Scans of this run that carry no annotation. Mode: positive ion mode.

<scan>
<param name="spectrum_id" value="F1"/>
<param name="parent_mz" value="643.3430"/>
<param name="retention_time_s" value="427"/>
<mz>156.050 366.836 471.940 486.149 494.273 514.755 531.311 535.274 545.951 569.736 587.409 603.293 616.817 624.654</mz>
<rel>54 100 62 51 65 75 52 52 71 60 74 54 80 94</rel>
</scan>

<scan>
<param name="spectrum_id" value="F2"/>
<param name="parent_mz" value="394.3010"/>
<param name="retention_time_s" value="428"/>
<mz>93.080 100.112 123.087 125.101 161.132 180.122 241.202 277.222 291.135 303.250 312.197 317.197 322.159 377.209</mz>
<rel>29 27 29 38 36 38 37 100 38 29 27 42 34 37</rel>
</scan>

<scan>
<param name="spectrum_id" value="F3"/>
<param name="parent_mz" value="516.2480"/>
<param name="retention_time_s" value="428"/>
<mz>114.095 201.078 217.140 257.192 266.222 316.025 347.111 350.294 369.018 399.715 405.322 413.114 487.252 507.257</mz>
<rel>50 40 52 43 69 41 46 37 37 46 43 43 100 51</rel>
</scan>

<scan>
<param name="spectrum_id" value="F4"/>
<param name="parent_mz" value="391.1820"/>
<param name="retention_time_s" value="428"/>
<mz>153.044 212.903 237.123 259.135 277.140 291.165 292.206 319.136 331.190 334.219 348.204 350.235 360.758 373.201</mz>
<rel>98 73 95 89 100 84 82 82 98 95 73 82 75 86</rel>
</scan>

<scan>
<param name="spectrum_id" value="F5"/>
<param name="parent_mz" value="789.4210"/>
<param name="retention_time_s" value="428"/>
<mz>133.087 373.049 406.192 452.206 474.168 530.116 533.788 534.147 649.516 661.633 685.394 746.760 764.170 789.409</mz>
<rel>9 7 6 12 7 6 6 6 10 10 7 7 7 100</rel>
</scan>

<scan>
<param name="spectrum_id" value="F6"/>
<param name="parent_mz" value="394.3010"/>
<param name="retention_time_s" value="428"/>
<mz>100.111 131.094 136.914 142.167 189.163 259.138 260.207 277.214 278.230 294.243 312.250 334.218 353.218 376.321</mz>
<rel>45 31 30 25 30 55 30 100 36 40 49 28 33 35</rel>
</scan>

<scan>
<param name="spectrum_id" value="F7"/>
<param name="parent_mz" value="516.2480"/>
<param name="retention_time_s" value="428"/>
<mz>103.050 125.039 143.096 172.133 204.980 358.152 361.286 417.283 464.253 487.251 487.753 488.251 498.291 498.332</mz>
<rel>59 64 59 84 55 59 59 59 61 91 59 100 57 66</rel>
</scan>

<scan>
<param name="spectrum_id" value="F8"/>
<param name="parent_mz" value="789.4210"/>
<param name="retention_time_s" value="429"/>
<mz>133.094 217.116 305.164 474.149 699.865 713.322 715.421 726.405 727.457 742.371 748.257 772.429 784.132 789.431</mz>
<rel>8 8 7 12 6 21 18 6 9 6 11 10 7 100</rel>
</scan>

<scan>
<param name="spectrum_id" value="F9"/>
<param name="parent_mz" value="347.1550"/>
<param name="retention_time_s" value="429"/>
<mz>134.035 191.065 191.073 209.083 217.077 220.895 251.191 256.262 261.125 289.142 290.150 290.161 293.081 307.171</mz>
<rel>13 29 32 9 10 11 12 12 10 100 41 9 9 18</rel>
</scan>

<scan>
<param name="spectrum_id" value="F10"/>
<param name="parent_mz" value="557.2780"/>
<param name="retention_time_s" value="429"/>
<mz>145.069 230.990 280.167 283.090 310.125 327.014 363.786 391.431 408.769 420.205 447.255 466.371 516.882 536.848</mz>
<rel>45 66 58 56 53 45 52 53 100 44 45 61 55 52</rel>
</scan>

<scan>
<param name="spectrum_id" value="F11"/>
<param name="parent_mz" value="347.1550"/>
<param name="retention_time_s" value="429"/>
<mz>174.009 175.962 191.062 191.078 247.135 255.259 256.258 275.164 278.744 289.136 289.154 307.174 329.148 329.175</mz>
<rel>18 15 52 44 21 27 18 15 16 76 100 27 18 18</rel>
</scan>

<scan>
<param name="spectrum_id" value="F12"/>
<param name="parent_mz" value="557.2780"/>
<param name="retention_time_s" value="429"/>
<mz>112.115 157.107 208.124 221.137 231.104 309.109 352.279 462.202 496.380 505.269 528.771 532.427 539.801 540.923</mz>
<rel>43 44 52 36 39 100 35 37 34 36 35 38 38 39</rel>
</scan>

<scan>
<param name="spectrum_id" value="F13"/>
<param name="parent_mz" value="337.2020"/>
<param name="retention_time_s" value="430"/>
<mz>91.059 94.043 109.067 110.060 138.100 147.046 149.032 179.066 207.116 249.188 259.228 263.166 277.180 337.204</mz>
<rel>9 9 5 5 5 100 5 6 6 5 5 10 6 8</rel>
</scan>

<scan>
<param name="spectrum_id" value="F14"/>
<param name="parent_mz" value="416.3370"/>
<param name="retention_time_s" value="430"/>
<mz>140.119 207.193 211.099 219.107 235.194 244.094 252.214 266.188 273.116 303.128 334.276 334.299 341.176 375.154</mz>
<rel>16 20 19 47 26 18 89 26 17 35 32 100 20 40</rel>
</scan>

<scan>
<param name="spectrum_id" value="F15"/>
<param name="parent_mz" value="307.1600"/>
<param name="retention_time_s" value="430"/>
<mz>95.084 110.013 118.069 121.110 133.110 165.120 173.077 176.112 177.128 191.109 193.119 249.146 272.210 289.169</mz>
<rel>34 69 34 44 100 33 70 60 47 34 33 73 36 46</rel>
</scan>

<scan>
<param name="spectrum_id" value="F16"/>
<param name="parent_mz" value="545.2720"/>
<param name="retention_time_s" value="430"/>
<mz>183.083 193.044 200.100 307.084 340.194 397.319 418.320 418.665 423.235 424.229 440.183 504.769 516.261 523.289</mz>
<rel>85 73 54 48 57 49 59 100 75 48 77 70 70 52</rel>
</scan>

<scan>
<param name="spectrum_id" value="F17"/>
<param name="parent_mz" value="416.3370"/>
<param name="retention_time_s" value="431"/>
<mz>123.017 163.075 180.992 194.937 249.192 274.132 275.021 334.284 334.301 334.934 335.198 335.290 399.289 401.899</mz>
<rel>35 40 88 42 24 24 35 89 100 26 27 74 24 29</rel>
</scan>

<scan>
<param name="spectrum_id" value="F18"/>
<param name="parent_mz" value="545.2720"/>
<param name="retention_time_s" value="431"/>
<mz>137.076 169.089 177.111 181.139 210.117 247.144 283.182 309.182 314.067 359.072 410.249 426.170 485.372 537.762</mz>
<rel>40 33 34 58 100 43 47 38 41 34 38 38 34 45</rel>
</scan>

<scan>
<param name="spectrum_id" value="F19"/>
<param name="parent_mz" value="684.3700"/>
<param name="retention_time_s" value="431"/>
<mz>99.047 186.091 202.941 334.191 376.165 390.288 418.749 483.290 502.982 633.267 666.252 667.648 668.087 684.370</mz>
<rel>7 10 7 7 12 7 7 7 9 6 8 6 12 100</rel>
</scan>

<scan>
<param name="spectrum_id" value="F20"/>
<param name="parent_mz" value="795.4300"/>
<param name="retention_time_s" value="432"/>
<mz>191.113 231.049 398.723 416.190 572.271 654.402 665.708 668.921 670.420 712.850 770.661 774.366 784.074 795.441</mz>
<rel>2 2 4 2 2 8 4 2 3 2 2 2 2 100</rel>
</scan>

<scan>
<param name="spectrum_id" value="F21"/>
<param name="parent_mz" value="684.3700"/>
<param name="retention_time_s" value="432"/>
<mz>177.112 243.174 261.147 265.112 446.030 539.193 568.475 593.167 600.336 603.084 605.649 645.220 655.859 684.379</mz>
<rel>9 9 11 23 11 11 10 8 25 9 7 7 14 100</rel>
</scan>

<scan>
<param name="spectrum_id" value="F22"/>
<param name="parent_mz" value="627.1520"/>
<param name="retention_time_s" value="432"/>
<mz>229.046 265.125 385.159 396.240 403.203 404.097 413.143 435.116 435.128 492.850 517.739 524.313 579.735 589.066</mz>
<rel>94 66 29 44 30 25 86 98 31 25 25 100 25 31</rel>
</scan>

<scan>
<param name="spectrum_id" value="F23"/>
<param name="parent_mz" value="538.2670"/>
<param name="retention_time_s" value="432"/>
<mz>203.109 303.171 398.377 401.431 462.202 464.305 474.259 493.222 493.291 504.384 509.260 509.765 520.374 538.272</mz>
<rel>10 11 9 8 10 8 15 11 9 10 11 14 8 100</rel>
</scan>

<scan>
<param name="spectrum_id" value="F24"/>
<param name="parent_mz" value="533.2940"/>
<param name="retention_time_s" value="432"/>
<mz>103.053 192.063 209.123 212.125 229.134 307.187 309.075 352.128 419.217 493.201 506.243 508.588 515.289 516.303</mz>
<rel>43 43 48 45 54 100 43 63 48 54 70 68 48 45</rel>
</scan>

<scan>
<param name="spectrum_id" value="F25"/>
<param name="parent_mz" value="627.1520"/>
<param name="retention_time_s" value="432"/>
<mz>130.952 229.048 251.090 265.098 413.124 413.142 477.675 482.103 523.146 545.314 569.150 586.141 609.422 617.308</mz>
<rel>97 82 51 62 94 98 48 49 86 67 87 52 100 54</rel>
</scan>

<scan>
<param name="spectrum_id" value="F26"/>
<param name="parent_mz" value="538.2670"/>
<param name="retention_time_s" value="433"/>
<mz>95.096 107.092 165.130 206.156 228.176 254.016 258.949 340.168 431.312 441.257 477.924 489.372 509.279 538.272</mz>
<rel>12 9 7 13 9 6 6 7 7 6 9 9 7 100</rel>
</scan>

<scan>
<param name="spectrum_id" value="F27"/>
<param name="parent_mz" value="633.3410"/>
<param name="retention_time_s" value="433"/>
<mz>137.106 232.121 345.173 364.165 365.117 365.231 445.417 497.132 513.130 514.143 528.692 537.319 594.839 633.349</mz>
<rel>14 8 8 7 9 6 7 8 44 16 8 6 7 100</rel>
</scan>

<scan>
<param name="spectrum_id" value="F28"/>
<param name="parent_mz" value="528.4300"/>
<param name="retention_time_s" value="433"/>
<mz>73.031 229.117 259.112 271.160 283.151 308.203 385.120 399.270 446.360 446.379 447.377 487.795 507.270 515.283</mz>
<rel>39 36 39 37 48 69 36 43 53 100 48 38 57 43</rel>
</scan>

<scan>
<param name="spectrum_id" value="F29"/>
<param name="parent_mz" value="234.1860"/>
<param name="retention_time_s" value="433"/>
<mz>105.074 106.068 107.037 107.079 109.067 127.061 135.119 163.137 164.138 177.168 179.085 191.089 192.176 207.085</mz>
<rel>40 92 28 28 23 45 100 81 24 53 39 89 27 60</rel>
</scan>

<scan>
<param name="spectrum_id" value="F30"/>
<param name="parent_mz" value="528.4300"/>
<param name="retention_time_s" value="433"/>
<mz>97.066 243.035 263.133 351.187 367.068 384.198 446.373 447.381 451.127 487.177 500.235 506.762 512.324 521.297</mz>
<rel>31 31 30 33 37 32 100 44 33 29 51 43 40 42</rel>
</scan>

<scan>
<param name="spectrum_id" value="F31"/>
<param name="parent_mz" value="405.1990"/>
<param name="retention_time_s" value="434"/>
<mz>80.957 107.091 127.054 193.113 221.116 232.114 285.861 305.889 309.187 323.167 331.118 345.170 377.240 387.219</mz>
<rel>49 35 43 39 33 55 34 46 59 100 48 57 41 35</rel>
</scan>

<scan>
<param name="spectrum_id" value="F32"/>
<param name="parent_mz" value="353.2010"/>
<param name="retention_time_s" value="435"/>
<mz>139.077 197.118 253.178 265.143 279.159 295.189 296.188 296.198 307.184 335.209 335.226</mz>
<rel>4 31 5 3 5 100 4 6 4 3 15</rel>
</scan>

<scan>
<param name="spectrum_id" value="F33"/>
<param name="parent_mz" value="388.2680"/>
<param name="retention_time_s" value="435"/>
<mz>148.115 162.096 165.090 215.141 231.108 248.140 260.204 261.196 279.208 280.208 280.219 305.893 308.146 348.181</mz>
<rel>7 17 8 12 5 6 7 100 81 10 13 7 6 6</rel>
</scan>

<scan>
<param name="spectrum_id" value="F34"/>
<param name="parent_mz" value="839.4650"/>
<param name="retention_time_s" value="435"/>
<mz>449.725 519.174 539.293 597.185 740.856 749.239 759.363 771.237 806.741 808.396 823.107 830.450 831.845 839.465</mz>
<rel>3 4 2 2 3 3 2 3 2 2 2 3 2 100</rel>
</scan>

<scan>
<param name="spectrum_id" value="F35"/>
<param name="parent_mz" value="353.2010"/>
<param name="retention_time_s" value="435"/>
<mz>123.046 139.074 140.083 192.152 197.118 198.129 253.182 265.142 265.183 295.190 295.210 296.186 335.213 335.223</mz>
<rel>4 4 7 6 34 4 6 4 7 100 5 5 9 23</rel>
</scan>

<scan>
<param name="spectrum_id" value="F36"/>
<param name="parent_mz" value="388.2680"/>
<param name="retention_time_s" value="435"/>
<mz>95.091 162.084 162.094 243.183 260.191 261.194 261.208 262.204 279.197 279.209 280.213 321.209 347.184 360.307</mz>
<rel>11 10 16 14 7 100 23 12 14 12 8 6 7 7</rel>
</scan>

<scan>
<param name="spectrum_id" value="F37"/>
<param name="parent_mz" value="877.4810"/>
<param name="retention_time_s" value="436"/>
<mz>140.073 351.231 563.228 577.666 635.813 732.834 783.816 792.149 832.208 836.932 837.248 837.762 861.445 877.471</mz>
<rel>4 3 4 3 4 3 3 3 3 3 4 3 4 100</rel>
</scan>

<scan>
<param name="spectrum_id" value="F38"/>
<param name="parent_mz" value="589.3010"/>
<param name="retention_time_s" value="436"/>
<mz>238.091 265.137 313.220 322.826 402.269 410.713 461.685 484.954 529.301 545.971 553.199 556.659 571.262 589.308</mz>
<rel>4 4 5 4 7 4 5 5 6 6 4 10 13 100</rel>
</scan>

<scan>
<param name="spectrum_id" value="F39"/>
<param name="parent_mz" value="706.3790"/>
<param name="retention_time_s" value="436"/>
<mz>113.089 133.093 174.026 175.133 178.085 429.211 436.986 438.245 442.323 508.769 529.145 583.881 585.691 689.406</mz>
<rel>37 81 42 67 45 100 42 42 52 45 45 47 48 45</rel>
</scan>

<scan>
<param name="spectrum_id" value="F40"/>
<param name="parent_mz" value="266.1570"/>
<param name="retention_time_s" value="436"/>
<mz>80.056 91.055 95.086 101.952 107.087 121.034 123.078 139.115 163.118 194.109 225.141 236.139 236.151 251.155</mz>
<rel>80 53 70 67 77 100 90 53 66 73 75 77 76 54</rel>
</scan>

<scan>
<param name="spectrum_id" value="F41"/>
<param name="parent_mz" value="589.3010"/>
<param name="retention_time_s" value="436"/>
<mz>99.993 432.028 444.173 457.080 464.960 481.012 533.146 545.271 560.299 560.793 570.628 581.376 587.177 589.302</mz>
<rel>8 15 10 9 12 10 9 10 27 9 18 36 11 100</rel>
</scan>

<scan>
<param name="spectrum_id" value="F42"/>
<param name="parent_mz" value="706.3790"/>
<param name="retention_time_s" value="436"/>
<mz>115.081 118.097 180.109 256.117 265.131 331.151 338.209 392.111 413.122 447.240 544.167 549.835 653.929 689.523</mz>
<rel>57 77 74 62 52 49 43 43 44 49 66 52 92 100</rel>
</scan>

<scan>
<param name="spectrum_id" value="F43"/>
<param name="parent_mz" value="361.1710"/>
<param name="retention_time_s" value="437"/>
<mz>83.091 123.121 147.048 205.086 206.122 235.132 243.124 279.185 301.135 303.160 304.171 304.261 316.212 343.187</mz>
<rel>10 9 9 40 7 7 7 9 6 100 17 6 9 14</rel>
</scan>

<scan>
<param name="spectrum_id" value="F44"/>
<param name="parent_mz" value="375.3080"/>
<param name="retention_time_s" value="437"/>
<mz>121.032 148.110 220.173 245.123 247.218 248.211 275.163 275.260 276.259 293.239 293.256 335.200 358.131 358.277</mz>
<rel>46 65 44 55 44 59 61 90 49 58 100 44 41 44</rel>
</scan>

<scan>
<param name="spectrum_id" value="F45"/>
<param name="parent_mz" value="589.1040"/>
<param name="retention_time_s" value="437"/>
<mz>89.065 159.125 193.047 237.079 310.209 330.145 367.121 460.928 466.309 491.897 537.484 552.726 557.289 560.284</mz>
<rel>41 39 47 95 100 94 44 56 84 53 53 50 58 62</rel>
</scan>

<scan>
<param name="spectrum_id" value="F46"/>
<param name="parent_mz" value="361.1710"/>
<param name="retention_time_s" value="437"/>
<mz>121.108 161.034 205.084 246.158 246.212 273.193 301.143 303.144 303.159 304.164 320.218 321.206 343.195 343.208</mz>
<rel>22 9 50 8 12 16 12 21 100 8 9 8 15 8</rel>
</scan>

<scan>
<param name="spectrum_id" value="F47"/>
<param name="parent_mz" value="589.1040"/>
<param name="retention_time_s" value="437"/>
<mz>89.060 153.052 254.237 319.976 337.100 413.126 426.270 462.076 465.314 466.266 474.022 482.221 555.331 560.307</mz>
<rel>54 40 38 34 94 64 45 38 40 40 39 33 36 100</rel>
</scan>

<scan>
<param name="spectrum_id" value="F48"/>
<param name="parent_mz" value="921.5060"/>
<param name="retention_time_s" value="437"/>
<mz>266.989 607.317 617.153 660.111 673.980 740.972 747.238 777.707 785.348 797.894 881.468 905.376 919.746 921.501</mz>
<rel>3 3 3 11 8 4 3 3 4 3 3 5 3 100</rel>
</scan>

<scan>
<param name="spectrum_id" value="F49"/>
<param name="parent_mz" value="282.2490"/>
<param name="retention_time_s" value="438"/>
<mz>83.088 112.111 115.067 119.091 137.059 154.028 154.067 176.060 196.118 210.129 211.128 238.168 253.123 265.181</mz>
<rel>6 100 7 9 7 9 7 8 11 6 7 8 10 9</rel>
</scan>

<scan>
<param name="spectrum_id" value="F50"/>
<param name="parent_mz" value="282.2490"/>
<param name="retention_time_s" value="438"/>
<mz>83.082 112.107 112.114 113.015 120.098 134.095 149.028 184.113 211.131 252.176 265.178 266.190 266.211 266.855</mz>
<rel>20 36 100 9 9 11 16 14 11 10 12 20 10 11</rel>
</scan>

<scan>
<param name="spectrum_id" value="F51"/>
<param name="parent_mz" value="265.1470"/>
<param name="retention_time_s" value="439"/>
<mz>92.045 95.088 101.947 124.063 134.064 148.097 149.025 155.046 193.158 207.032 208.122 248.072 250.170 261.229</mz>
<rel>25 28 18 18 18 19 100 17 19 20 34 19 22 19</rel>
</scan>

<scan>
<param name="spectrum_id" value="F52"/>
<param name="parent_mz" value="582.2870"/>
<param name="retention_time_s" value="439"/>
<mz>288.159 289.143 317.806 318.987 324.107 367.816 379.191 458.068 469.891 484.327 528.222 543.125 543.158 565.249</mz>
<rel>100 42 52 42 45 52 48 48 43 71 49 68 58 88</rel>
</scan>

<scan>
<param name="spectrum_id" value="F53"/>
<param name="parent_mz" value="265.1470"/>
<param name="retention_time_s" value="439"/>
<mz>81.070 107.084 121.099 149.022 183.043 195.103 205.182 207.067 221.176 222.097 238.101 248.074 251.174 265.149</mz>
<rel>59 22 22 100 21 26 24 29 23 52 36 28 26 41</rel>
</scan>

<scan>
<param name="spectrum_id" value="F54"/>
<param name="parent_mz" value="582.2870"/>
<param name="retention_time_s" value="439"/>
<mz>188.119 305.106 321.169 347.058 362.165 369.945 389.190 432.216 432.744 435.662 436.403 437.190 454.941 543.153</mz>
<rel>79 60 65 60 60 63 86 60 65 60 60 91 65 100</rel>
</scan>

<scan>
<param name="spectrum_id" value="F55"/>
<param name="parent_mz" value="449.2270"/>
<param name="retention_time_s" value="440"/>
<mz>139.080 155.091 210.000 252.137 273.170 284.120 289.156 302.197 304.167 318.060 367.245 404.046 405.194 408.285</mz>
<rel>40 47 40 75 82 40 59 59 54 100 65 44 43 49</rel>
</scan>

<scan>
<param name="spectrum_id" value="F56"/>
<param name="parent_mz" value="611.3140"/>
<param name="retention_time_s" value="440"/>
<mz>212.127 223.126 371.207 398.271 413.254 468.977 477.370 477.745 580.810 582.309 589.270 592.639 595.334 603.310</mz>
<rel>100 51 57 61 66 56 54 82 56 75 56 51 77 62</rel>
</scan>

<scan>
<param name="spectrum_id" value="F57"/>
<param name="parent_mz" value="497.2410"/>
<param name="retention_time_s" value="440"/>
<mz>101.064 201.139 210.997 254.221 272.172 291.064 294.261 355.078 360.779 394.043 395.199 451.095 451.349 481.285</mz>
<rel>60 60 33 100 42 46 40 33 45 40 82 49 35 41</rel>
</scan>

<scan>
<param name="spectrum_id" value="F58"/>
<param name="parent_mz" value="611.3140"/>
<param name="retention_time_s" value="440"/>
<mz>89.060 350.006 401.205 441.188 454.312 490.361 508.125 512.263 515.614 520.445 548.076 575.822 582.300 591.966</mz>
<rel>14 43 16 16 32 14 17 14 20 26 15 100 22 17</rel>
</scan>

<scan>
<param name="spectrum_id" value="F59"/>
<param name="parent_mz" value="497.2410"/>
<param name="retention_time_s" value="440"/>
<mz>125.938 154.051 173.081 221.122 234.077 267.975 270.121 277.137 313.217 324.158 327.949 340.158 414.815 415.054</mz>
<rel>58 78 41 41 41 39 39 52 73 100 66 83 45 45</rel>
</scan>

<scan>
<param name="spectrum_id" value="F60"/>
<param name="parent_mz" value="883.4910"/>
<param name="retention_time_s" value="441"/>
<mz>147.102 373.142 485.271 636.934 670.352 702.748 725.346 729.298 802.462 828.398 841.300 847.390 875.890 883.490</mz>
<rel>3 3 3 7 3 3 3 4 4 3 3 3 3 100</rel>
</scan>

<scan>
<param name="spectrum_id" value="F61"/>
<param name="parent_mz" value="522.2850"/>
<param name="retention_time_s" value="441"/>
<mz>109.069 205.092 259.183 271.144 284.115 347.188 348.217 353.279 364.863 365.197 430.228 438.884 504.178 522.289</mz>
<rel>32 19 37 20 21 15 19 37 17 16 18 20 18 100</rel>
</scan>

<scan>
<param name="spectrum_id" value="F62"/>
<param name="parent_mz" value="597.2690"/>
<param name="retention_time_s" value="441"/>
<mz>326.993 331.245 379.082 404.213 408.229 423.193 512.023 519.840 536.374 556.236 557.221 560.296 580.301 597.276</mz>
<rel>10 10 10 12 11 16 8 7 8 9 12 7 13 100</rel>
</scan>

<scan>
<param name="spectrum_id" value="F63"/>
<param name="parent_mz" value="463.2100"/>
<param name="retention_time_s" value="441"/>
<mz>114.097 297.104 299.051 334.242 364.230 385.189 422.247 423.268 428.227 433.265 445.216 446.250 446.351 463.215</mz>
<rel>19 26 19 29 19 19 35 30 22 27 50 38 21 100</rel>
</scan>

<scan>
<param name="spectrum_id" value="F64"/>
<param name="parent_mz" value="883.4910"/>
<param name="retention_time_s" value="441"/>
<mz>113.093 279.237 328.212 391.091 524.014 711.834 712.059 741.205 847.050 863.363 863.684 874.984 881.189 883.495</mz>
<rel>4 4 3 4 3 3 3 3 3 4 4 4 3 100</rel>
</scan>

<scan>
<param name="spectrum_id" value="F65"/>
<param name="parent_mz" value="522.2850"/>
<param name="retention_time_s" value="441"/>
<mz>146.105 151.100 207.146 235.115 239.092 243.090 312.274 324.126 348.221 350.203 419.159 423.176 437.250 479.704</mz>
<rel>100 63 44 35 35 51 95 41 97 37 34 46 34 80</rel>
</scan>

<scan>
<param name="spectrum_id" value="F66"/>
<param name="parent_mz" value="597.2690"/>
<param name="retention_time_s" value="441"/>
<mz>160.096 183.059 203.076 280.140 336.956 349.195 397.462 410.210 423.198 505.894 528.227 535.051 545.242 551.931</mz>
<rel>75 54 58 90 63 100 75 71 60 58 87 67 63 56</rel>
</scan>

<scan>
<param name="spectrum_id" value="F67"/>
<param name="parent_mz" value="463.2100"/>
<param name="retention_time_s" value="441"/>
<mz>114.094 125.059 146.106 191.145 234.118 249.143 266.187 299.141 299.734 342.127 345.132 365.282 405.207 405.235</mz>
<rel>54 73 46 54 46 100 100 46 54 52 54 46 46 71</rel>
</scan>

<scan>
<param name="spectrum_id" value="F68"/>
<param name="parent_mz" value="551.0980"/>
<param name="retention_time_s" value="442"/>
<mz>123.086 175.043 176.112 179.026 179.046 207.067 229.044 229.055 237.114 308.198 351.210 359.078 359.213 511.163</mz>
<rel>23 17 27 19 39 72 100 56 27 20 24 18 22 66</rel>
</scan>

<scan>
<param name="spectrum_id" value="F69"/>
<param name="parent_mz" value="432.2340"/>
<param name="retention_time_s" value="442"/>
<mz>144.991 179.130 230.059 241.185 258.103 262.110 289.112 293.069 293.214 295.116 302.144 321.051 373.177 391.131</mz>
<rel>51 44 51 100 51 47 56 49 59 68 42 47 71 54</rel>
</scan>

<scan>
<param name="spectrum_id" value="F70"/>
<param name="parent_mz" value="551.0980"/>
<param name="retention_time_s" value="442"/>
<mz>179.032 229.046 265.109 317.131 342.172 345.139 413.121 437.124 463.275 469.081 502.117 510.608 511.159 533.298</mz>
<rel>56 57 14 20 13 15 14 13 13 28 17 15 100 13</rel>
</scan>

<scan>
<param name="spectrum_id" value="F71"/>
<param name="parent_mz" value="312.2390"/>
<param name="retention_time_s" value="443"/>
<mz>100.044 105.074 109.073 139.989 157.902 207.076 219.966 221.108 225.087 226.077 260.983 271.110 276.983 283.175</mz>
<rel>61 85 100 71 93 71 73 63 81 59 73 80 85 68</rel>
</scan>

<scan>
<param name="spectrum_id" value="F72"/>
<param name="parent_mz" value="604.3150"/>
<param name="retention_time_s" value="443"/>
<mz>116.114 294.159 351.705 362.677 365.240 368.291 411.057 431.233 549.332 555.167 565.110 565.130 578.266 587.150</mz>
<rel>27 27 27 60 31 33 33 30 29 29 59 100 32 34</rel>
</scan>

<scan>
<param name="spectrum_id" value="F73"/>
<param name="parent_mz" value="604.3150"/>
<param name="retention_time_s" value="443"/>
<mz>185.098 234.095 239.071 239.088 271.113 307.143 380.270 443.900 459.128 511.769 517.195 547.239 562.375 574.305</mz>
<rel>33 51 58 38 33 54 32 100 40 31 31 32 32 34</rel>
</scan>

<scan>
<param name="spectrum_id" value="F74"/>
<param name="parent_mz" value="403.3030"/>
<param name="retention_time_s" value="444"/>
<mz>107.088 112.118 136.049 196.044 221.167 239.176 249.035 264.162 265.823 278.118 321.257 347.370 363.170 363.215</mz>
<rel>12 11 16 19 59 20 10 18 13 14 100 10 17 34</rel>
</scan>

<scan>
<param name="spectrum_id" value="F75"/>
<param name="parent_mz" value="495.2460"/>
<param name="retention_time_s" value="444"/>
<mz>185.071 213.072 225.068 234.078 293.135 336.743 355.222 376.215 387.218 398.318 409.114 437.158 459.236 486.274</mz>
<rel>42 56 35 36 31 35 30 52 100 36 30 88 30 77</rel>
</scan>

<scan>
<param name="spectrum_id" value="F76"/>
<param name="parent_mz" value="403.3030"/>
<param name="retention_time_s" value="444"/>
<mz>128.036 149.030 219.186 221.162 239.173 292.074 306.144 313.236 321.257 321.276 322.252 363.167 363.261 387.222</mz>
<rel>13 12 20 39 49 17 11 14 100 24 18 10 14 11</rel>
</scan>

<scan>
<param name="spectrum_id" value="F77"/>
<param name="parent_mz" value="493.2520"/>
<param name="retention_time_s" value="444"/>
<mz>109.033 163.112 178.146 230.128 250.072 258.170 259.217 279.103 324.833 385.156 402.303 453.242 464.247 465.748</mz>
<rel>35 60 60 58 42 52 60 57 76 38 44 100 68 72</rel>
</scan>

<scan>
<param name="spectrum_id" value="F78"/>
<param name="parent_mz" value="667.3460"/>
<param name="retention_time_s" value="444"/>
<mz>246.079 267.075 275.165 340.835 391.233 521.699 541.474 546.312 590.305 590.993 604.717 621.230 627.333 633.355</mz>
<rel>46 68 49 47 58 75 100 46 81 63 47 67 51 51</rel>
</scan>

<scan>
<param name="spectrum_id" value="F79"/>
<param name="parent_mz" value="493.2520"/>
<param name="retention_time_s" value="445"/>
<mz>201.023 208.138 337.021 371.237 387.209 403.217 413.289 436.134 437.145 437.156 437.252 452.155 465.236 472.266</mz>
<rel>25 26 43 41 27 25 27 27 100 34 31 33 75 49</rel>
</scan>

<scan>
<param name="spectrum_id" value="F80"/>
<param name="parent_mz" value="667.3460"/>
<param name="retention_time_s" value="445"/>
<mz>199.047 209.105 263.172 264.826 265.167 445.887 557.418 559.386 574.155 609.297 621.333 635.347 650.952 661.710</mz>
<rel>42 38 41 38 39 100 75 41 39 39 70 87 38 70</rel>
</scan>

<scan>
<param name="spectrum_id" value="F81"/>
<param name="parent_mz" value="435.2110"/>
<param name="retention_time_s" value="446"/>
<mz>104.989 135.052 149.015 149.024 189.046 191.034 221.114 271.088 289.096 290.116 348.153 371.114 389.010 417.224</mz>
<rel>77 40 51 61 46 100 57 42 47 63 86 78 42 46</rel>
</scan>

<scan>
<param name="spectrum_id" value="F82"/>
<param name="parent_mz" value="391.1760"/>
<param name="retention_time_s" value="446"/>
<mz>111.005 129.018 185.086 193.083 200.171 222.153 237.119 292.136 292.170 293.137 333.216 335.198 350.173 374.313</mz>
<rel>9 100 17 9 6 7 10 8 7 8 11 9 8 8</rel>
</scan>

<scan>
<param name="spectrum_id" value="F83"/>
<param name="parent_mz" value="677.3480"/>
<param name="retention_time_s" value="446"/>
<mz>134.091 189.044 245.041 275.204 469.769 506.289 556.100 584.780 594.709 609.640 619.327 636.220 659.353 661.857</mz>
<rel>31 32 34 30 71 36 32 34 31 100 31 42 31 91</rel>
</scan>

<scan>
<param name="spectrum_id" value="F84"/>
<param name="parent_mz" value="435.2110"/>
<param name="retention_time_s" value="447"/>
<mz>109.108 149.021 155.037 191.028 214.077 215.088 270.822 290.115 310.852 325.039 353.084 353.133 417.236 435.212</mz>
<rel>47 49 33 35 24 25 23 45 39 25 23 41 34 100</rel>
</scan>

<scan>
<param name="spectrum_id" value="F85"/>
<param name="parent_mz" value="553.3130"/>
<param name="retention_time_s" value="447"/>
<mz>89.063 140.072 203.096 233.151 261.137 313.903 327.099 332.306 363.116 364.314 375.651 376.204 387.283 547.628</mz>
<rel>54 80 65 76 54 76 59 83 74 83 98 100 61 74</rel>
</scan>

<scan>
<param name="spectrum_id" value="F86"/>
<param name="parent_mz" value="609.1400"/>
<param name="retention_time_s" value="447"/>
<mz>149.029 207.070 229.050 265.107 265.118 322.122 351.852 364.198 488.281 501.166 522.729 528.205 573.420 589.260</mz>
<rel>31 82 100 70 61 23 24 23 21 24 23 27 42 31</rel>
</scan>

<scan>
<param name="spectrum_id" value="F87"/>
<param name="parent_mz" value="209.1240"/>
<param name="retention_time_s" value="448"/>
<mz>84.958 84.965 90.937 103.017 106.955 107.092 108.048 124.081 127.011 179.108 180.112 181.114 194.130 195.138</mz>
<rel>56 11 8 7 7 8 8 17 9 76 10 8 100 10</rel>
</scan>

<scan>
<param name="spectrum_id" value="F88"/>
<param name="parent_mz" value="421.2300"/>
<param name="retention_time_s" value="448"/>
<mz>126.062 171.073 200.114 224.107 231.181 322.021 334.185 335.171 337.231 372.262 373.198 375.036 380.172 421.227</mz>
<rel>36 43 48 30 38 26 100 33 57 54 27 35 33 58</rel>
</scan>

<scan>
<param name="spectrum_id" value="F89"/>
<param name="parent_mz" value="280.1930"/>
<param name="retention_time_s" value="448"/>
<mz>95.083 95.089 107.087 109.106 111.118 153.130 173.063 201.043 201.055 202.050 202.060 203.058 238.164 262.166</mz>
<rel>37 32 23 36 18 25 16 43 44 100 41 16 16 20</rel>
</scan>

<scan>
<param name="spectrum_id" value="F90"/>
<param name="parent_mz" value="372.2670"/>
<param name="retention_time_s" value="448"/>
<mz>142.090 181.136 209.076 215.136 217.098 262.094 266.168 275.126 290.115 290.216 291.223 331.146 332.199 354.248</mz>
<rel>34 39 100 29 33 27 24 28 42 58 30 25 24 38</rel>
</scan>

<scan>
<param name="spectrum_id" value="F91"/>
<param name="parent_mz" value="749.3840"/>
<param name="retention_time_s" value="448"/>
<mz>309.204 375.187 421.231 522.157 569.305 596.713 612.331 621.219 668.258 689.404 715.040 731.898 741.832 749.381</mz>
<rel>5 6 6 5 13 8 8 7 6 5 8 6 13 100</rel>
</scan>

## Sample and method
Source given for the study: cover crops
Study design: Root exudates of about 19 cover crop species were profiled by untapped LC-MS/MS in data-dependent acquisition mode. Each species has about three replicates, alongside pooled QC and blank samples. The design supports comparing exudate profiles between species.
Preparation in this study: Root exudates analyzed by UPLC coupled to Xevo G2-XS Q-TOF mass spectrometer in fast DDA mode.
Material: root exudate
Data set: CoverCrop RootExudates LCMS/MS DDA
Keywords: cover crops
